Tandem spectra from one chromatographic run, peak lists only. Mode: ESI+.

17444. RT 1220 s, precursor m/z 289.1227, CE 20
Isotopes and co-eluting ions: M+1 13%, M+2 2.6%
* 102.0899 -> 42
* 167.1750 -> 7
* 175.0405 -> 7
* 177.1387 -> 7
* 289.1239 -> 100

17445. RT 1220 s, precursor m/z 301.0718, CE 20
* 57.4291 -> 100
* 69.8065 -> 100
* 76.4649 -> 100
* 81.3141 -> 100
* 112.8103 -> 100
* 122.8676 -> 100
* 136.8674 -> 100
* 154.7972 -> 100
* 166.7952 -> 100
* 205.1019 -> 100
* 242.6292 -> 100
* 249.2943 -> 100
* 299.2721 -> 100

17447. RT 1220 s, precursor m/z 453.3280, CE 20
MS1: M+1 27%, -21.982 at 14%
* 152.0970 -> 20
* 154.9850 -> 5
* 162.9106 -> 5
* 187.0344 -> 100
* 244.0512 -> 5
* 413.1359 -> 21
* 415.1543 -> 17
* 416.3020 -> 5
* 426.6597 -> 5
* 453.3289 -> 53

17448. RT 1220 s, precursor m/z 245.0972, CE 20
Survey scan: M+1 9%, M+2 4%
* 44.0598 -> 48
* 58.0194 -> 30
* 141.8602 -> 7
* 173.1451 -> 7
* 245.0984 -> 100

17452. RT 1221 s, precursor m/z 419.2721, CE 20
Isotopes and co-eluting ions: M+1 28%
* 42.0335 -> 4
* 83.0082 -> 1
* 149.0222 -> 2
* 171.0589 -> 2
* 217.1911 -> 2
* 292.1241 -> 2
* 293.1343 -> 3
* 332.9670 -> 1
* 419.2730 -> 100

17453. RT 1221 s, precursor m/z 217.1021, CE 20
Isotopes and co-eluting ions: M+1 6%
* 58.0648 -> 100
* 153.5326 -> 20
* 217.1013 -> 98

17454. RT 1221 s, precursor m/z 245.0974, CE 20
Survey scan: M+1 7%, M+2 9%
* 83.9313 -> 100
* 179.0853 -> 100
* 217.2053 -> 100

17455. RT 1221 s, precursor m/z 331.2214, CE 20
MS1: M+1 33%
* 45.0576 -> 38
* 58.0636 -> 100
* 87.1026 -> 9
* 91.0551 -> 55
* 110.8821 -> 9
* 168.1723 -> 9
* 176.9212 -> 9
* 190.8100 -> 9
* 263.7064 -> 9
* 331.2216 -> 75

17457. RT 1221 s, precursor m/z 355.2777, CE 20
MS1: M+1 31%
* 58.0660 -> 56
* 151.1079 -> 8
* 223.8478 -> 8
* 267.1633 -> 8
* 323.6889 -> 8
* 328.0889 -> 24
* 329.1214 -> 31
* 355.2785 -> 100

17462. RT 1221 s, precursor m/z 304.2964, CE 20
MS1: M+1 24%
* 40.9685 -> 11
* 58.0635 -> 100
* 60.9500 -> 11
* 69.0273 -> 11
* 91.0528 -> 35
* 123.8784 -> 11
* 212.2321 -> 64
* 241.1625 -> 11
* 304.2944 -> 78

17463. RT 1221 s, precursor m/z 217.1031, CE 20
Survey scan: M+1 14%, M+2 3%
* 67.0954 -> 100
* 83.3850 -> 100
* 139.3758 -> 100
* 181.2921 -> 100
* 194.6721 -> 100

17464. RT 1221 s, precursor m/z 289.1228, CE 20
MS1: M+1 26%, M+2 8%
* 88.9428 -> 12
* 110.9450 -> 12
* 119.0851 -> 61
* 232.9352 -> 12
* 289.1238 -> 100

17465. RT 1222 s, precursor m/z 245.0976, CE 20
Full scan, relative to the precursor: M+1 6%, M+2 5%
* 45.0323 -> 68
* 58.0623 -> 100
* 96.0644 -> 8
* 245.0972 -> 54

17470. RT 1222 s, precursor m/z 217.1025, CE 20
* 40.0830 -> 23
* 58.6300 -> 23
* 210.5808 -> 23
* 217.0986 -> 100

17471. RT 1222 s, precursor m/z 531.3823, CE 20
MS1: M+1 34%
* 46.0656 -> 9
* 75.0257 -> 4
* 101.9900 -> 2
* 325.3367 -> 2
* 327.7736 -> 2
* 362.2527 -> 2
* 372.2617 -> 5
* 397.4142 -> 4
* 422.3786 -> 2
* 454.7485 -> 3
* 464.3809 -> 14
* 529.3982 -> 4
* 531.3790 -> 100

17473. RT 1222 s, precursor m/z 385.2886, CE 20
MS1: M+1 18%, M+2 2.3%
* 55.0540 -> 70
* 115.0516 -> 16
* 136.0210 -> 41
* 159.2085 -> 13
* 249.0462 -> 13
* 251.1988 -> 13
* 338.3402 -> 74
* 348.8575 -> 13
* 366.2033 -> 41
* 367.7296 -> 13
* 385.2868 -> 100

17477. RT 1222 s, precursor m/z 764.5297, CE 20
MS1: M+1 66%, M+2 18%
* 59.0615 -> 3
* 60.0438 -> 100
* 61.0475 -> 7
* 102.0895 -> 14
* 195.0980 -> 3
* 219.2134 -> 4
* 394.2254 -> 4
* 395.1957 -> 4
* 395.2368 -> 3
* 397.2147 -> 6
* 583.3777 -> 3
* 663.4603 -> 3
* 762.5590 -> 7
* 762.5881 -> 4

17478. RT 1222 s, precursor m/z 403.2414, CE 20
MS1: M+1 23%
* 62.9792 -> 10
* 116.1297 -> 3
* 119.0029 -> 3
* 133.1220 -> 3
* 178.9128 -> 3
* 188.8394 -> 3
* 197.9708 -> 12
* 245.2977 -> 3
* 246.9171 -> 13
* 375.0536 -> 3
* 403.2437 -> 100

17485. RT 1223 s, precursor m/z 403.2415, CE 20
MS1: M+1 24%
* 57.0686 -> 21
* 262.1213 -> 2
* 283.2586 -> 4
* 298.2755 -> 7
* 383.9573 -> 2
* 403.2430 -> 100

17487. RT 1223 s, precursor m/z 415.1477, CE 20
* 116.0519 -> 27
* 142.9370 -> 100
* 144.9334 -> 26
* 146.0807 -> 5
* 156.0552 -> 5
* 162.9458 -> 11
* 164.1142 -> 30
* 172.1144 -> 28
* 223.1852 -> 18
* 237.8302 -> 5
* 274.1811 -> 5
* 289.7831 -> 5
* 291.2271 -> 7
* 314.1852 -> 33

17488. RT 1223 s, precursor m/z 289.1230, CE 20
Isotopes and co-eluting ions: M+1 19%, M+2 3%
* 66.0464 -> 7
* 70.0601 -> 17
* 151.0500 -> 7
* 152.9703 -> 7
* 181.2286 -> 7
* 289.1203 -> 100

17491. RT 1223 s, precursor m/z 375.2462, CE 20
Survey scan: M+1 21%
* 61.9740 -> 2
* 375.2467 -> 100

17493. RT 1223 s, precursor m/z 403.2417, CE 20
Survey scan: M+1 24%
* 49.0259 -> 1
* 55.0167 -> 7
* 88.0750 -> 3
* 129.9889 -> 5
* 163.0229 -> 1
* 213.0122 -> 4
* 283.2593 -> 8
* 290.0425 -> 4
* 297.8707 -> 1
* 320.1191 -> 2
* 346.8875 -> 1
* 403.2421 -> 100

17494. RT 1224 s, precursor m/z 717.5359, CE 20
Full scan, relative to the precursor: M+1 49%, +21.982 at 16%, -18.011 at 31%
* 57.0678 -> 11
* 121.1026 -> 11
* 347.1714 -> 12
* 349.1950 -> 44
* 350.2008 -> 15
* 351.2119 -> 62
* 440.3416 -> 10
* 535.5218 -> 11
* 543.2532 -> 10
* 549.3101 -> 13
* 572.2888 -> 11
* 715.5135 -> 27
* 715.5851 -> 10
* 717.5361 -> 100

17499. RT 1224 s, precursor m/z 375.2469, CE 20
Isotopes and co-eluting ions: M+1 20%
* 43.0537 -> 1
* 46.0642 -> 2
* 215.0636 -> 1
* 249.1050 -> 1
* 250.2934 -> 2
* 280.9925 -> 1
* 329.1555 -> 2
* 332.0674 -> 1
* 333.2315 -> 1
* 333.3856 -> 1
* 375.2474 -> 100

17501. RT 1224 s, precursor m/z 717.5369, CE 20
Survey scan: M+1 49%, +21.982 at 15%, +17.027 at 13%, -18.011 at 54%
* 59.0614 -> 16
* 90.9803 -> 11
* 121.0975 -> 12
* 147.1142 -> 13
* 225.1103 -> 13
* 347.1813 -> 15
* 348.1800 -> 13
* 349.1959 -> 39
* 349.2307 -> 10
* 350.1984 -> 11
* 351.2111 -> 45
* 352.2134 -> 16
* 715.5152 -> 55
* 717.5362 -> 100

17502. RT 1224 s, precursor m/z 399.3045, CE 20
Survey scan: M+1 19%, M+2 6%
* 46.0652 -> 26
* 71.0857 -> 10
* 157.8095 -> 2
* 172.0754 -> 2
* 287.7319 -> 2
* 297.2668 -> 13
* 298.2777 -> 9
* 310.3050 -> 8
* 351.4221 -> 2
* 399.3047 -> 100

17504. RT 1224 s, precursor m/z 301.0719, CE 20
* 46.0636 -> 89
* 60.0454 -> 100
* 85.8439 -> 55
* 89.4177 -> 16
* 92.6931 -> 16
* 92.7778 -> 16
* 102.3761 -> 16
* 114.0326 -> 76
* 216.2936 -> 16
* 217.1008 -> 80
* 301.0699 -> 58

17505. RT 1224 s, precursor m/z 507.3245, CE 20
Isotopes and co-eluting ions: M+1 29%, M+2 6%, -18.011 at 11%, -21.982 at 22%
* 46.0631 -> 37
* 95.0455 -> 21
* 109.1033 -> 17
* 148.8616 -> 4
* 156.0749 -> 25
* 275.1911 -> 13
* 401.1711 -> 13
* 421.2147 -> 14
* 429.3138 -> 11
* 465.3815 -> 15
* 507.3253 -> 100

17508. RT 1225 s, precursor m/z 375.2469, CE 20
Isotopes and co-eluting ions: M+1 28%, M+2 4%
* 156.0709 -> 1
* 171.0799 -> 1
* 290.1474 -> 2
* 358.3057 -> 1
* 375.2465 -> 100

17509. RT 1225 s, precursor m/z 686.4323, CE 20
* 166.9146 -> 2
* 259.2331 -> 3
* 262.2612 -> 2
* 317.2056 -> 43
* 318.2101 -> 10
* 319.1823 -> 2
* 319.2206 -> 3
* 339.1855 -> 3
* 369.3468 -> 2
* 543.4866 -> 2
* 601.3792 -> 2
* 610.4416 -> 2
* 617.5127 -> 3
* 686.4325 -> 100

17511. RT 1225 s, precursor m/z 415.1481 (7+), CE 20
* 45.9738 -> 4
* 57.0689 -> 49
* 81.0167 -> 4
* 96.5086 -> 4
* 106.7482 -> 8
* 142.9378 -> 100
* 144.9323 -> 8
* 175.0301 -> 20
* 211.9628 -> 17
* 267.2353 -> 4
* 415.1523 -> 17
* 417.0364 -> 15
* 417.2523 -> 10
* 417.3763 -> 18

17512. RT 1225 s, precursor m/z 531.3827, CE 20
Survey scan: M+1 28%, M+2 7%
* 60.0476 -> 5
* 88.0752 -> 16
* 108.9279 -> 2
* 142.9797 -> 13
* 270.9788 -> 9
* 317.1724 -> 9
* 357.1406 -> 10
* 363.2499 -> 6
* 464.3781 -> 17
* 465.3960 -> 4
* 466.3644 -> 7
* 466.3982 -> 9
* 473.3384 -> 3
* 531.3824 -> 100

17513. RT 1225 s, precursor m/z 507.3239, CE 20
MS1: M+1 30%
* 68.9816 -> 2
* 142.0572 -> 7
* 253.8162 -> 2
* 332.1232 -> 4
* 338.2041 -> 4
* 371.1742 -> 8
* 372.1643 -> 5
* 381.1774 -> 4
* 421.2204 -> 7
* 422.2210 -> 7
* 435.2185 -> 5
* 440.1497 -> 4
* 505.3103 -> 4
* 507.3229 -> 100

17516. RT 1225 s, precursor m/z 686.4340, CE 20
* 79.0539 -> 3
* 115.0549 -> 3
* 149.1286 -> 3
* 184.0726 -> 3
* 317.2052 -> 65
* 318.2075 -> 11
* 319.2231 -> 9
* 320.2219 -> 4
* 370.3501 -> 4
* 577.5207 -> 3
* 617.4732 -> 3
* 617.4995 -> 4
* 619.4940 -> 4
* 686.4310 -> 100

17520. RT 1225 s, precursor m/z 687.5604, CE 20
* 59.0482 -> 3
* 133.0637 -> 4
* 175.1461 -> 5
* 257.2226 -> 3
* 317.2053 -> 62
* 318.2094 -> 16
* 319.2229 -> 11
* 433.2851 -> 4
* 619.4405 -> 3
* 621.4403 -> 3
* 685.4297 -> 100
* 685.4859 -> 3
* 685.5442 -> 72
* 687.5579 -> 52

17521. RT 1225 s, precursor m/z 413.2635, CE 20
* 89.0611 -> 16
* 142.9385 -> 100
* 189.0275 -> 22
* 212.9658 -> 8
* 271.1504 -> 22
* 302.1453 -> 13
* 320.2594 -> 17
* 329.0757 -> 10
* 346.2145 -> 18
* 371.1427 -> 14
* 396.4184 -> 13
* 413.2615 -> 35

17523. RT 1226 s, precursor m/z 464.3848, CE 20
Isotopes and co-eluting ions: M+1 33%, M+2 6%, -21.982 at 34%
* 318.7682 -> 1
* 332.2626 -> 1
* 464.3843 -> 100

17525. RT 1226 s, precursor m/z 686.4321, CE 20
* 55.0533 -> 3
* 110.1018 -> 3
* 138.6860 -> 3
* 317.2050 -> 89
* 318.2089 -> 24
* 318.5686 -> 3
* 319.2201 -> 10
* 369.3460 -> 9
* 370.3549 -> 5
* 375.2453 -> 3
* 563.4534 -> 3
* 580.4482 -> 3
* 617.5033 -> 6
* 686.4319 -> 100

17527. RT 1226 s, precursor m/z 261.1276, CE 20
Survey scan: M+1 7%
* 176.1380 -> 5
* 178.1165 -> 15
* 193.9864 -> 4
* 239.8803 -> 13
* 261.1280 -> 100

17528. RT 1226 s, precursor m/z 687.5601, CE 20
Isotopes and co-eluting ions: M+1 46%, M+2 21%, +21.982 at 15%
* 81.0693 -> 6
* 187.1478 -> 5
* 215.1785 -> 5
* 262.2582 -> 4
* 301.2094 -> 11
* 317.2062 -> 55
* 317.2296 -> 7
* 318.2081 -> 26
* 319.2263 -> 4
* 369.3498 -> 4
* 685.4304 -> 100
* 685.4691 -> 5
* 685.5457 -> 95
* 687.5596 -> 49

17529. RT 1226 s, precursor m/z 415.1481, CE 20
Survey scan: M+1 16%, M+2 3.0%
* 40.9534 -> 6
* 59.9898 -> 68
* 100.0485 -> 6
* 116.0516 -> 36
* 142.9359 -> 100
* 144.9353 -> 24
* 166.9576 -> 6
* 172.1108 -> 14
* 239.9635 -> 20
* 271.1497 -> 26
* 298.9024 -> 6
* 349.1740 -> 22
* 387.8600 -> 34
* 415.1457 -> 24

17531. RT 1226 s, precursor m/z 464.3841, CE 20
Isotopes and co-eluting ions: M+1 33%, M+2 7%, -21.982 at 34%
* 243.1185 -> 1
* 265.7724 -> 1
* 337.1554 -> 1
* 344.2286 -> 1
* 346.2784 -> 2
* 357.1370 -> 1
* 379.1917 -> 1
* 385.2860 -> 1
* 462.5673 -> 1
* 464.3851 -> 100

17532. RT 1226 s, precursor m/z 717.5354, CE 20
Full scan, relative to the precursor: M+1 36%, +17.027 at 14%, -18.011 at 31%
* 57.0691 -> 9
* 184.0687 -> 10
* 203.1776 -> 9
* 314.1761 -> 9
* 335.2201 -> 22
* 348.1796 -> 13
* 349.1958 -> 22
* 349.2354 -> 21
* 350.1973 -> 23
* 351.2107 -> 57
* 591.4354 -> 9
* 715.5197 -> 30
* 715.5415 -> 17
* 717.5347 -> 100

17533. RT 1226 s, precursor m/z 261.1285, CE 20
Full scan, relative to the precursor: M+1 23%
* 82.0641 -> 4
* 115.3181 -> 4
* 131.4084 -> 4
* 180.5522 -> 4
* 261.1281 -> 100

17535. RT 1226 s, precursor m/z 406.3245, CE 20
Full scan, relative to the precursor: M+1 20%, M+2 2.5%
* 46.0643 -> 16
* 58.0023 -> 5
* 94.0633 -> 25
* 94.9217 -> 5
* 100.0580 -> 5
* 168.0826 -> 5
* 250.1779 -> 23
* 257.2704 -> 27
* 271.0467 -> 19
* 339.1473 -> 21
* 360.3173 -> 100
* 361.0272 -> 7
* 361.3259 -> 12
* 406.3239 -> 90

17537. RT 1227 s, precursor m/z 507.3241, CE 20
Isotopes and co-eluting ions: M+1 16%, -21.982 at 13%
* 46.0644 -> 15
* 83.0107 -> 11
* 86.8680 -> 2
* 109.9407 -> 2
* 129.9838 -> 10
* 139.0753 -> 13
* 155.0675 -> 7
* 172.2198 -> 2
* 196.2190 -> 2
* 223.8290 -> 2
* 238.1988 -> 2
* 370.2349 -> 7
* 422.2099 -> 6
* 507.3252 -> 100

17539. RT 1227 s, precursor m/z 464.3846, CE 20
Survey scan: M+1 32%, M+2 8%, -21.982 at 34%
* 46.0676 -> 1
* 96.9399 -> 1
* 155.1765 -> 1
* 258.1770 -> 1
* 357.1406 -> 1
* 357.1643 -> 1
* 370.0174 -> 1
* 377.1909 -> 1
* 464.3849 -> 100

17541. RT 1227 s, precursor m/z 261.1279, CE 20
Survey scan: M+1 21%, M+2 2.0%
* 50.9438 -> 4
* 149.1206 -> 4
* 179.8728 -> 4
* 261.1269 -> 100

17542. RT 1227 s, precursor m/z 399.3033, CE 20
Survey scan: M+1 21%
* 46.0687 -> 17
* 71.0861 -> 18
* 120.0787 -> 3
* 248.1243 -> 3
* 262.9464 -> 7
* 267.0003 -> 5
* 297.2719 -> 9
* 304.1425 -> 3
* 312.2989 -> 6
* 320.1200 -> 24
* 340.6804 -> 3
* 341.2868 -> 5
* 353.7890 -> 3
* 399.3028 -> 100

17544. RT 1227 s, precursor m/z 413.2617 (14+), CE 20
* 46.0645 -> 36
* 57.0690 -> 27
* 116.0501 -> 32
* 142.9370 -> 100
* 160.9466 -> 32
* 211.9583 -> 28
* 271.1518 -> 34
* 291.2292 -> 46
* 301.1371 -> 21
* 326.9859 -> 7
* 413.2669 -> 74
* 415.0689 -> 26
* 415.2406 -> 19
* 415.2708 -> 14

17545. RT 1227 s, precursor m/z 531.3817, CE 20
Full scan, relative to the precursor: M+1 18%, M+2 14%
* 45.0333 -> 18
* 123.0174 -> 2
* 143.1210 -> 2
* 207.0016 -> 2
* 235.7406 -> 2
* 315.0654 -> 3
* 425.0054 -> 8
* 431.3485 -> 5
* 463.2816 -> 6
* 464.1474 -> 6
* 464.3856 -> 23
* 480.3434 -> 2
* 529.3523 -> 5
* 531.3799 -> 100

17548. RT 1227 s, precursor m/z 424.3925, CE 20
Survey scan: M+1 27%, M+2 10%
* 43.0558 -> 12
* 57.0685 -> 8
* 77.0308 -> 2
* 107.0839 -> 15
* 194.8301 -> 2
* 202.0990 -> 2
* 277.3340 -> 2
* 334.7247 -> 2
* 344.1234 -> 9
* 357.1460 -> 6
* 391.9380 -> 2
* 424.3941 -> 100

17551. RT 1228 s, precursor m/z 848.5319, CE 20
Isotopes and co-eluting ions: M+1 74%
* 86.0946 -> 30
* 146.9804 -> 100
* 441.2297 -> 27
* 597.4799 -> 53
* 599.4907 -> 30
* 721.4691 -> 60
* 723.4593 -> 23
* 761.5648 -> 27
* 780.5454 -> 90
* 781.5465 -> 60
* 782.5550 -> 73
* 783.5563 -> 25
* 846.9000 -> 31
* 848.5316 -> 98

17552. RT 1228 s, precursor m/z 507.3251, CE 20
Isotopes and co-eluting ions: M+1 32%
* 80.0238 -> 2
* 148.0936 -> 2
* 155.0635 -> 7
* 165.0868 -> 14
* 186.9091 -> 2
* 390.1229 -> 2
* 422.1980 -> 7
* 439.1490 -> 6
* 465.3812 -> 7
* 469.1588 -> 2
* 475.4540 -> 6
* 488.5210 -> 4
* 507.3232 -> 100

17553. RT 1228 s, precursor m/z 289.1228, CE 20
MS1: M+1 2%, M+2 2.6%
* 96.9042 -> 6
* 124.1339 -> 6
* 126.9392 -> 6
* 206.0827 -> 41
* 289.1231 -> 100

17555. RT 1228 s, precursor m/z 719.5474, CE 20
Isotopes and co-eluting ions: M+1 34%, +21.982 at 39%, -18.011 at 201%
* 41.0493 -> 10
* 59.0594 -> 9
* 169.0419 -> 11
* 243.2074 -> 9
* 349.1948 -> 27
* 349.2319 -> 11
* 350.2012 -> 12
* 351.2114 -> 31
* 352.2143 -> 16
* 353.2253 -> 16
* 444.3353 -> 8
* 461.3141 -> 9
* 717.5373 -> 46
* 719.5510 -> 100

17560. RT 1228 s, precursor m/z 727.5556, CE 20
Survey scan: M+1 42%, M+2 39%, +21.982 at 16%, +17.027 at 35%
* 46.0642 -> 77
* 147.1158 -> 10
* 199.1693 -> 10
* 311.1220 -> 9
* 341.2061 -> 10
* 357.2017 -> 22
* 358.2068 -> 20
* 359.2169 -> 59
* 453.3514 -> 10
* 658.1072 -> 11
* 685.4330 -> 20
* 725.5460 -> 43
* 725.9567 -> 12
* 727.5544 -> 100

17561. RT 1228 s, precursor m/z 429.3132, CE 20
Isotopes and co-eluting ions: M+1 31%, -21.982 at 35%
* 43.0526 -> 6
* 55.0533 -> 16
* 70.0944 -> 3
* 83.0196 -> 9
* 96.9135 -> 3
* 307.7990 -> 3
* 324.0625 -> 12
* 341.2149 -> 10
* 357.3633 -> 3
* 371.1599 -> 4
* 423.9305 -> 3
* 429.3133 -> 100

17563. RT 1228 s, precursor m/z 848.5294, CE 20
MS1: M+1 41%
* 146.9809 -> 44
* 441.2318 -> 14
* 575.4963 -> 37
* 577.5141 -> 15
* 597.4775 -> 53
* 598.4872 -> 14
* 664.4922 -> 12
* 666.5081 -> 24
* 721.4702 -> 43
* 780.5451 -> 100
* 781.5443 -> 30
* 782.5490 -> 26
* 834.1650 -> 17
* 848.5300 -> 65

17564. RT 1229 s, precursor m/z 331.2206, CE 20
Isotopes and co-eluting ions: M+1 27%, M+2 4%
* 58.0646 -> 43
* 91.0526 -> 30
* 127.1092 -> 7
* 247.0859 -> 28
* 287.0711 -> 7
* 331.2235 -> 100

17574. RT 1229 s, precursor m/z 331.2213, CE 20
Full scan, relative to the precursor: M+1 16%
* 58.0643 -> 77
* 218.0029 -> 15
* 240.2670 -> 54
* 316.2028 -> 59
* 331.2206 -> 100

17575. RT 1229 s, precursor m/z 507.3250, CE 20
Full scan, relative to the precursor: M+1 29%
* 57.0703 -> 10
* 61.9652 -> 2
* 150.0259 -> 12
* 200.1025 -> 7
* 213.1258 -> 3
* 228.0880 -> 6
* 260.1178 -> 10
* 287.1479 -> 7
* 382.2314 -> 3
* 505.3021 -> 8
* 505.3415 -> 8
* 507.3239 -> 100

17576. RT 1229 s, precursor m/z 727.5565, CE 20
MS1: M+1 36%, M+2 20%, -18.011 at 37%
* 46.0650 -> 53
* 136.0833 -> 12
* 163.1438 -> 12
* 317.2064 -> 16
* 341.2033 -> 19
* 357.2005 -> 52
* 359.2169 -> 38
* 369.3498 -> 19
* 447.2815 -> 11
* 685.4276 -> 16
* 725.5403 -> 52
* 725.6129 -> 21
* 725.6601 -> 11
* 727.5590 -> 100

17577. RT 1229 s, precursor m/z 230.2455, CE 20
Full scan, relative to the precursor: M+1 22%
* 43.0538 -> 49
* 44.0495 -> 44
* 57.0697 -> 29
* 58.0660 -> 34
* 62.0591 -> 29
* 230.2419 -> 100

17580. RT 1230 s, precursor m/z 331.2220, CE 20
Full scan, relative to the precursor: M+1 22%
* 58.0647 -> 94
* 64.0285 -> 13
* 68.9020 -> 13
* 118.9412 -> 13
* 196.2389 -> 13
* 213.2210 -> 13
* 220.0405 -> 13
* 255.2480 -> 13
* 331.2219 -> 100

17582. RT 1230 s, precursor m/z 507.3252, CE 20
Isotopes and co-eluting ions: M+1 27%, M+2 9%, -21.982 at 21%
* 78.8695 -> 2
* 95.0839 -> 13
* 140.0852 -> 12
* 180.0836 -> 2
* 281.0316 -> 2
* 287.1556 -> 7
* 342.0278 -> 2
* 381.1839 -> 6
* 396.2313 -> 2
* 421.2195 -> 5
* 472.5762 -> 2
* 505.3114 -> 15
* 505.4372 -> 8
* 507.3246 -> 100

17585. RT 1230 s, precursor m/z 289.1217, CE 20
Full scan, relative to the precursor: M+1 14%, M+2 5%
* 121.0036 -> 7
* 139.9312 -> 7
* 201.8243 -> 7
* 208.9914 -> 19
* 273.0894 -> 45
* 289.1238 -> 100

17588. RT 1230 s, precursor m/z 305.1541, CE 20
* 49.7749 -> 2
* 57.0330 -> 16
* 58.0655 -> 8
* 58.0778 -> 10
* 73.8759 -> 2
* 91.9624 -> 6
* 97.7478 -> 2
* 129.9856 -> 9
* 167.6102 -> 2
* 211.1605 -> 2
* 217.7456 -> 5
* 218.0145 -> 2
* 305.1554 -> 100

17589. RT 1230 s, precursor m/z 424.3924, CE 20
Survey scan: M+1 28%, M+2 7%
* 43.0528 -> 10
* 59.9915 -> 25
* 74.0422 -> 14
* 85.0447 -> 13
* 135.1170 -> 22
* 198.9763 -> 4
* 253.0106 -> 15
* 257.8385 -> 4
* 301.2411 -> 4
* 344.1206 -> 7
* 357.1455 -> 25
* 424.3934 -> 100

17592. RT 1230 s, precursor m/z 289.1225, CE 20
* 44.0492 -> 41
* 117.0550 -> 25
* 183.0145 -> 27
* 227.1964 -> 19
* 289.1240 -> 100

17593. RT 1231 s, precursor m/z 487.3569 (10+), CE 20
* 46.0648 -> 54
* 57.0687 -> 18
* 58.0752 -> 16
* 158.1331 -> 38
* 160.1317 -> 17
* 176.1453 -> 17
* 240.1755 -> 14
* 424.3945 -> 94
* 425.3994 -> 20
* 426.3997 -> 11
* 442.4049 -> 50
* 443.4077 -> 10
* 487.3552 -> 100
* 489.3506 -> 17

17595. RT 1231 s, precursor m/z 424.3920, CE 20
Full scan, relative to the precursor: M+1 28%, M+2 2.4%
* 40.9615 -> 8
* 43.0174 -> 9
* 45.0326 -> 7
* 51.0392 -> 2
* 140.1404 -> 3
* 158.9611 -> 10
* 166.1564 -> 12
* 286.3180 -> 3
* 323.2927 -> 6
* 344.1166 -> 4
* 357.1435 -> 8
* 359.1453 -> 6
* 365.1897 -> 11
* 424.3936 -> 100

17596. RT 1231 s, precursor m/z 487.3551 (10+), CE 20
* 43.6167 -> 11
* 46.0649 -> 49
* 69.0744 -> 11
* 158.1348 -> 18
* 176.1434 -> 15
* 206.9675 -> 8
* 266.2831 -> 8
* 424.3949 -> 20
* 425.3965 -> 31
* 442.4043 -> 50
* 443.4102 -> 18
* 443.4407 -> 8
* 444.4305 -> 10
* 487.3557 -> 100

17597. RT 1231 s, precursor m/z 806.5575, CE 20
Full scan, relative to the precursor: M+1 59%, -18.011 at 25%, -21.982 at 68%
* 85.0992 -> 13
* 146.9805 -> 77
* 184.0714 -> 23
* 478.3208 -> 10
* 575.5010 -> 16
* 621.4791 -> 27
* 623.5032 -> 14
* 624.5062 -> 12
* 747.4758 -> 15
* 747.5026 -> 11
* 748.4849 -> 10
* 780.5423 -> 21
* 804.5415 -> 66
* 806.5547 -> 100

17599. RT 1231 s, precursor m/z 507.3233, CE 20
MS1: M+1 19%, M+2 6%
* 306.2150 -> 6
* 400.3214 -> 2
* 439.1455 -> 7
* 440.8461 -> 2
* 441.2917 -> 8
* 490.4406 -> 6
* 493.3339 -> 2
* 507.3232 -> 100

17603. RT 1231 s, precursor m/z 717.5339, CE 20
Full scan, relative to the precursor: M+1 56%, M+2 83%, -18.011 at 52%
* 142.9377 -> 21
* 219.1001 -> 12
* 239.2354 -> 11
* 318.2079 -> 14
* 333.1995 -> 12
* 334.2061 -> 12
* 335.2129 -> 35
* 349.1941 -> 76
* 351.2084 -> 65
* 352.2161 -> 17
* 353.2302 -> 15
* 369.3413 -> 10
* 715.5281 -> 14
* 717.5327 -> 100

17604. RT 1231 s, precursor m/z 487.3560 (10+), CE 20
* 41.0390 -> 9
* 46.0649 -> 43
* 71.0849 -> 7
* 158.1346 -> 16
* 159.1408 -> 11
* 176.1440 -> 13
* 424.3935 -> 100
* 426.3929 -> 7
* 426.4090 -> 7
* 442.4012 -> 48
* 443.4108 -> 10
* 487.3560 -> 92
* 489.3555 -> 9
* 489.3900 -> 8

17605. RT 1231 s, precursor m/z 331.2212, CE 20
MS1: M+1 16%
* 58.0648 -> 61
* 65.0383 -> 51
* 286.1478 -> 11
* 331.2211 -> 100

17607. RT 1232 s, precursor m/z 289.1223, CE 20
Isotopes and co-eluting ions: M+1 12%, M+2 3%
* 57.3434 -> 8
* 68.8368 -> 8
* 93.3236 -> 8
* 97.7447 -> 8
* 156.7392 -> 8
* 184.2200 -> 8
* 196.7302 -> 8
* 207.6126 -> 12
* 246.3746 -> 8
* 277.0528 -> 12
* 289.1241 -> 100

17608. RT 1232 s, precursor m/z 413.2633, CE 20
* 57.0688 -> 55
* 59.9902 -> 24
* 121.0660 -> 31
* 142.9395 -> 100
* 149.0961 -> 36
* 156.1966 -> 7
* 172.1125 -> 37
* 189.0160 -> 30
* 408.6983 -> 7
* 410.9797 -> 7

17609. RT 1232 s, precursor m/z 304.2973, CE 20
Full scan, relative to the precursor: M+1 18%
* 58.0662 -> 18
* 91.0541 -> 23
* 123.0432 -> 28
* 212.2338 -> 21
* 291.8362 -> 5
* 304.2943 -> 100

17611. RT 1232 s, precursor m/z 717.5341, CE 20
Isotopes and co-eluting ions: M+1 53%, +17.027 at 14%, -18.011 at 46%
* 40.9614 -> 11
* 57.0691 -> 12
* 60.0463 -> 9
* 195.0954 -> 12
* 335.2162 -> 28
* 349.1942 -> 45
* 349.2313 -> 28
* 350.1966 -> 18
* 351.2089 -> 22
* 593.4514 -> 11
* 634.5452 -> 13
* 715.5237 -> 24
* 715.5567 -> 14
* 717.5332 -> 100

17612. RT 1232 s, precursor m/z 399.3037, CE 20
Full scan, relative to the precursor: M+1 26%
* 46.0660 -> 35
* 96.0445 -> 11
* 236.9828 -> 7
* 267.1274 -> 2
* 297.2736 -> 6
* 317.0050 -> 2
* 320.1212 -> 8
* 331.2264 -> 9
* 338.3407 -> 4
* 378.1219 -> 2
* 399.3032 -> 100

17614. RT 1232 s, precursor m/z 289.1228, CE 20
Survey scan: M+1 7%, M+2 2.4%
* 57.0709 -> 26
* 65.3127 -> 6
* 140.7840 -> 6
* 151.4984 -> 6
* 168.7679 -> 6
* 200.7227 -> 6
* 223.4529 -> 6
* 241.6265 -> 6
* 256.5681 -> 6
* 289.1247 -> 100

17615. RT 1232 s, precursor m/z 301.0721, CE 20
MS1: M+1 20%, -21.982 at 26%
* 85.0293 -> 100
* 86.0161 -> 12
* 135.0015 -> 51
* 152.0293 -> 56
* 231.2496 -> 29
* 281.2846 -> 12

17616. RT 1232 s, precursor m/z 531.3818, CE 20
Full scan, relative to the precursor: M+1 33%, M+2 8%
* 94.0569 -> 3
* 169.1316 -> 3
* 196.0104 -> 11
* 259.2159 -> 11
* 352.1416 -> 14
* 357.1526 -> 10
* 394.0416 -> 5
* 404.1294 -> 9
* 418.9359 -> 8
* 447.1783 -> 11
* 464.3867 -> 9
* 465.3905 -> 6
* 466.3984 -> 10
* 531.3812 -> 100

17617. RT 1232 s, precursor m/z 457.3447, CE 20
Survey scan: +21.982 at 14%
* 139.1810 -> 3
* 152.0813 -> 3
* 155.9884 -> 3
* 198.1657 -> 3
* 208.0340 -> 3
* 283.2649 -> 9
* 286.0281 -> 3
* 288.1370 -> 11
* 361.8759 -> 3
* 402.6519 -> 3
* 410.1740 -> 3
* 457.3459 -> 100

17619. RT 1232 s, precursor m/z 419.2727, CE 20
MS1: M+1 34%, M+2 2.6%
* 52.9993 -> 3
* 293.1313 -> 1
* 327.3583 -> 1
* 334.1962 -> 1
* 363.0548 -> 1
* 419.2720 -> 100

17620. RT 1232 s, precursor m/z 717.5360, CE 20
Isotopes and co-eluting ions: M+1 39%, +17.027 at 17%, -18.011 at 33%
* 81.0736 -> 8
* 84.0856 -> 8
* 199.1297 -> 8
* 223.0939 -> 8
* 333.2023 -> 12
* 335.2113 -> 15
* 347.1805 -> 23
* 349.1960 -> 39
* 349.2305 -> 7
* 350.1984 -> 7
* 351.2130 -> 25
* 351.2393 -> 8
* 715.4545 -> 10
* 717.5339 -> 100

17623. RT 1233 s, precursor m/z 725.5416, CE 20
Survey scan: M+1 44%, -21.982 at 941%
* 46.0645 -> 100
* 47.0671 -> 20
* 85.9971 -> 17
* 101.0713 -> 19
* 191.0701 -> 18
* 219.2093 -> 14
* 357.2005 -> 19
* 359.2158 -> 37
* 369.3492 -> 17
* 439.1980 -> 14
* 593.0798 -> 15
* 723.5313 -> 18
* 723.5872 -> 13
* 725.5370 -> 86

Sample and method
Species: Homo sapiens
Mass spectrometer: Bruker TIMS tof MS
Study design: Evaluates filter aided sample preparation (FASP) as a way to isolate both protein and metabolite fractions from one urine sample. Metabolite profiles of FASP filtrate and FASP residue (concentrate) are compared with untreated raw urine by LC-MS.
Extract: FASP residue (concentrate)
Material: urine
Run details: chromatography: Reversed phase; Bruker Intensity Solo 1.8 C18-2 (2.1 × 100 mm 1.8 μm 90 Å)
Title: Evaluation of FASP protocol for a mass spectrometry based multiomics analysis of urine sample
